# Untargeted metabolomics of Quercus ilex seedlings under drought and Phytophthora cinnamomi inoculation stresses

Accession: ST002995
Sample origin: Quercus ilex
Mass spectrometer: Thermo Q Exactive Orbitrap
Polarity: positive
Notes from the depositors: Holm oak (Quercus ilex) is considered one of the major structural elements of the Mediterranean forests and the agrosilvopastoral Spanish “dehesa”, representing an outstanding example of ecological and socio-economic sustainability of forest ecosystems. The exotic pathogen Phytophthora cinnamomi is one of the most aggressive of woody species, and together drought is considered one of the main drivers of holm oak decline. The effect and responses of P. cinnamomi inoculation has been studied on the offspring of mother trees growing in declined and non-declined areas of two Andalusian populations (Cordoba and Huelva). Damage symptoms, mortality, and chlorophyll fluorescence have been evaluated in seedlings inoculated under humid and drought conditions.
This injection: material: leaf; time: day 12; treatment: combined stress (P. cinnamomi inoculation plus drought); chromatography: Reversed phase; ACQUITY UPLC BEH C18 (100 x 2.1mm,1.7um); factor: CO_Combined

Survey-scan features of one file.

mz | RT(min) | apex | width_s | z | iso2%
651.4088 | 8.85 | 1.9e6 | 3 | 1 | -
293.1226 | 8.85 | 1.8e6 | 2 | - | -
261.1820 | 8.85 | 1.6e6 | 4 | 1 | -
219.1738 | 8.85 | 1.2e6 | 4 | 1 | -
814.4931 | 8.85 | 1.1e7 | 3 | 1 | 13
205.1583 | 8.85 | 8.4e6 | 3 | 1 | -
511.3383 | 8.85 | 6.4e6 | 3 | 1 | 16
808.4576 | 8.85 | 6.1e6 | 3 | 2 | -
435.3248 | 8.85 | 5.9e6 | 3 | 1 | -
296.2191 | 8.85 | 5.2e6 | 3 | 1 | -
425.3405 | 8.85 | 5.0e6 | 3 | 1 | -
407.3299 | 8.85 | 4.3e6 | 3 | 1 | -
326.1439 | 8.85 | 3.9e6 | 3 | 1 | -
816.4402 | 8.85 | 3.0e6 | 3 | 2 | -
468.3286 | 8.85 | 2.7e6 | 3 | - | -
467.3510 | 8.85 | 2.6e6 | 3 | 1 | -
177.1633 | 8.85 | 2.2e6 | 3 | 1 | -
977.7055 | 8.85 | 2.0e6 | 2 | 1 | 19
228.1954 | 8.85 | 2.0e6 | 3 | - | -
187.1477 | 8.85 | 1.9e6 | 3 | 1 | -
147.1165 | 8.85 | 1.9e6 | 3 | - | -
409.3461 | 8.85 | 1.5e6 | 3 | 1 | -
943.5235 | 8.85 | 1.5e6 | 2 | 1 | 17
485.3616 | 8.85 | 1.4e6 | 3 | 1 | -
85.0282 | 8.85 | 1.4e6 | 6 | - | -
91.0472 | 8.85 | 1.4e6 | 3 | - | -
125.0958 | 8.85 | 1.4e6 | 3 | - | -
819.9503 | 8.86 | 7.7e6 | 3 | 1 | -
881.4187 | 8.86 | 6.1e6 | 4 | 1 | 16
674.3943 | 8.86 | 1.5e6 | 3 | 1 | -
91.0489 | 8.86 | 1.4e6 | 3 | - | -
532.3106 | 8.86 | 1.9e6 | 3 | 1 | -
361.2341 | 8.86 | 1.3e6 | 3 | 1 | -
203.1791 | 8.87 | 3.2e6 | 5 | 1 | -
297.1820 | 8.87 | 1.6e6 | 4 | 1 | -
345.2394 | 8.88 | 1.2e6 | 5 | - | -
158.9637 | 8.90 | 2.4e6 | 3 | - | -
125.9860 | 8.90 | 7.7e6 | 1 | 1 | -
200.9832 | 8.90 | 2.3e6 | 3 | - | -
90.9764 | 8.90 | 2.2e6 | 3 | - | -
812.4779 | 8.91 | 3.1e6 | 3 | 1 | -
879.4027 | 8.91 | 1.9e6 | 2 | 1 | -
531.3492 | 8.91 | 1.8e6 | 3 | 1 | -
469.3304 | 8.92 | 1.0e7 | 3 | 1 | -
487.3409 | 8.92 | 9.1e6 | 3 | 1 | -
633.3986 | 8.92 | 1.8e6 | 3 | 1 | -
129.0543 | 8.93 | 2.6e6 | 121 | - | -
294.2060 | 8.93 | 1.2e7 | 3 | 1 | -
814.4932 | 8.93 | 8.8e6 | 3 | 1 | 12
671.3752 | 8.93 | 8.4e6 | 3 | 1 | -
326.1440 | 8.93 | 3.7e6 | 3 | 1 | -
423.3248 | 8.93 | 1.9e6 | 3 | 1 | -
247.1688 | 8.93 | 1.8e6 | 3 | 1 | -
666.4199 | 8.93 | 1.8e6 | 2 | 1 | -
249.1828 | 8.93 | 1.6e6 | 3 | 1 | -
651.4089 | 8.93 | 1.5e6 | 3 | 1 | -
797.4668 | 8.94 | 1.1e7 | 3 | 1 | 14
331.0993 | 8.94 | 7.9e6 | 3 | 1 | -
435.3249 | 8.94 | 5.2e6 | 3 | 1 | 5
808.4577 | 8.94 | 4.7e6 | 3 | 2 | -
511.3385 | 8.94 | 4.6e6 | 3 | 1 | 12
205.1583 | 8.94 | 4.5e6 | 3 | 1 | -
407.3301 | 8.94 | 4.3e6 | 3 | 1 | -
277.1794 | 8.94 | 3.7e6 | 2 | 1 | -
309.1175 | 8.94 | 3.3e6 | 3 | 1 | -
467.3511 | 8.94 | 2.9e6 | 3 | 1 | -
539.2824 | 8.94 | 2.6e6 | 6 | 1 | -
506.3831 | 8.94 | 2.6e6 | 3 | 1 | -
816.4400 | 8.94 | 2.6e6 | 3 | 2 | -
203.1063 | 8.94 | 2.3e6 | 3 | 1 | -
485.3617 | 8.94 | 2.2e6 | 3 | 1 | -
161.0957 | 8.94 | 1.8e6 | 3 | 1 | -
293.1226 | 8.94 | 1.7e6 | 2 | - | -
125.0958 | 8.94 | 1.6e6 | 3 | - | -
425.3407 | 8.94 | 1.6e6 | 3 | 1 | -
977.7056 | 8.94 | 1.4e6 | 2 | 1 | 19
187.1477 | 8.94 | 1.3e6 | 3 | - | -
881.4189 | 8.94 | 5.8e6 | 4 | 1 | 16
819.9503 | 8.94 | 5.6e6 | 3 | 1 | -
325.2707 | 8.94 | 2.6e6 | 6 | - | -
336.2525 | 8.94 | 1.4e6 | 3 | 1 | -
331.1873 | 8.94 | 1.3e6 | 3 | 1 | -
423.2345 | 8.95 | 1.8e6 | 3 | 1 | -
415.2107 | 8.97 | 6.7e6 | 3 | 1 | 4
149.0958 | 8.97 | 4.9e6 | 3 | 1 | -
354.2843 | 8.97 | 4.8e6 | 2 | 1 | -
359.2397 | 8.97 | 7.7e6 | 3 | 1 | -
453.1667 | 8.97 | 1.4e6 | 3 | 1 | -
84.9594 | 8.99 | 1.2e7 | 6 | - | -
125.9860 | 8.99 | 7.3e6 | 6 | - | -
657.3959 | 8.99 | 9.8e6 | 3 | 1 | 10
455.3521 | 8.99 | 1.4e6 | 3 | - | -
551.2815 | 9.00 | 1.3e6 | 3 | 1 | -
735.3615 | 9.00 | 6.5e6 | 3 | 1 | 10
668.4355 | 9.00 | 6.1e6 | 2 | 1 | 11
205.1583 | 9.00 | 4.3e6 | 3 | 1 | -
175.1477 | 9.00 | 2.4e6 | 3 | 1 | -
673.8927 | 9.00 | 2.2e6 | 2 | - | -
652.4405 | 9.00 | 1.7e6 | 2 | 1 | -
425.3406 | 9.00 | 1.7e6 | 3 | 1 | -
